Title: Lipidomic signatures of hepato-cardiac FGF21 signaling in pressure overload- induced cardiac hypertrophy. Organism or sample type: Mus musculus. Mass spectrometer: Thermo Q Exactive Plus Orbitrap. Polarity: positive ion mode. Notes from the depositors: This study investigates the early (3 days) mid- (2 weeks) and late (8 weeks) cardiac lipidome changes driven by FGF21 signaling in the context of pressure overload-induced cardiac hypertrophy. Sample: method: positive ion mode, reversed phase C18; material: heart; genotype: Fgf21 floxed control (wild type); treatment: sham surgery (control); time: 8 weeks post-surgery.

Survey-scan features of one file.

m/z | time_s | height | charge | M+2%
189.1318 | 1089 | 7.2e5 | - | -
270.1813 | 1093 | 6.6e5 | - | -
183.1213 | 1095 | 9.1e5 | - | -
264.2151 | 1095 | 7.5e5 | - | -
202.1077 | 1095 | 7.4e5 | - | -
272.1970 | 1095 | 6.9e5 | - | -
253.2104 | 1098 | 9.9e5 | - | -
315.2544 | 1098 | 7.2e5 | - | -
299.1966 | 1100 | 7.2e5 | - | -
298.2125 | 1100 | 7.1e5 | - | -
308.1969 | 1102 | 7.5e5 | - | -
924.6483 | 1102 | 7.1e5 | - | -
238.1074 | 1107 | 9.7e5 | - | -
198.1128 | 1107 | 6.8e5 | - | -
254.1499 | 1107 | 6.8e5 | - | -
185.1732 | 1109 | 1.0e6 | - | -
293.1859 | 1109 | 9.7e5 | - | -
154.1422 | 1109 | 8.5e5 | - | -
173.1077 | 1111 | 8.4e5 | - | -
259.1654 | 1111 | 7.7e5 | - | -
228.1345 | 1111 | 6.8e5 | - | -
197.1845 | 1111 | 6.4e5 | - | -
220.1335 | 1112 | 9.5e5 | - | -
272.1758 | 1112 | 6.2e5 | - | -
178.1077 | 1116 | 6.7e5 | - | -
529.3678 | 1118 | 7.8e5 | - | -
313.2122 | 1118 | 7.5e5 | - | -
242.1500 | 1118 | 7.1e5 | - | -
269.1496 | 1119 | 6.5e5 | - | -
237.1236 | 1121 | 1.0e6 | - | -
284.2122 | 1123 | 7.1e5 | - | -
202.1804 | 1123 | 6.7e5 | - | -
280.2384 | 1123 | 6.7e5 | - | -
233.1287 | 1125 | 8.9e5 | - | -
170.1371 | 1125 | 8.9e5 | - | -
214.1188 | 1125 | 8.1e5 | - | -
163.0868 | 1125 | 8.1e5 | - | -
202.1077 | 1125 | 7.4e5 | - | -
396.3323 | 1125 | 7.3e5 | - | -
705.5200 | 1127 | 1.0e6 | - | -
793.5728 | 1127 | 6.9e5 | - | -
213.1680 | 1128 | 9.3e5 | - | -
173.1077 | 1128 | 8.3e5 | - | -
187.1233 | 1128 | 8.1e5 | - | -
159.1212 | 1128 | 6.6e5 | - | -
178.1592 | 1130 | 9.9e5 | - | -
252.1789 | 1130 | 8.0e5 | - | -
183.1573 | 1132 | 6.9e5 | - | -
310.2240 | 1135 | 9.1e5 | - | -
195.1608 | 1158 | 4.4e5 | - | -
304.2021 | 1158 | 4.2e5 | - | -
253.2104 | 1164 | 4.2e5 | - | -
183.1688 | 1171 | 3.8e5 | - | -
233.1287 | 1173 | 3.5e5 | - | -
285.2366 | 1175 | 4.3e5 | - | -
236.1950 | 1177 | 3.9e5 | - | -
160.0970 | 1177 | 3.7e5 | - | -
262.2027 | 1181 | 3.5e5 | - | -
296.2445 | 1186 | 3.1e5 | - | -
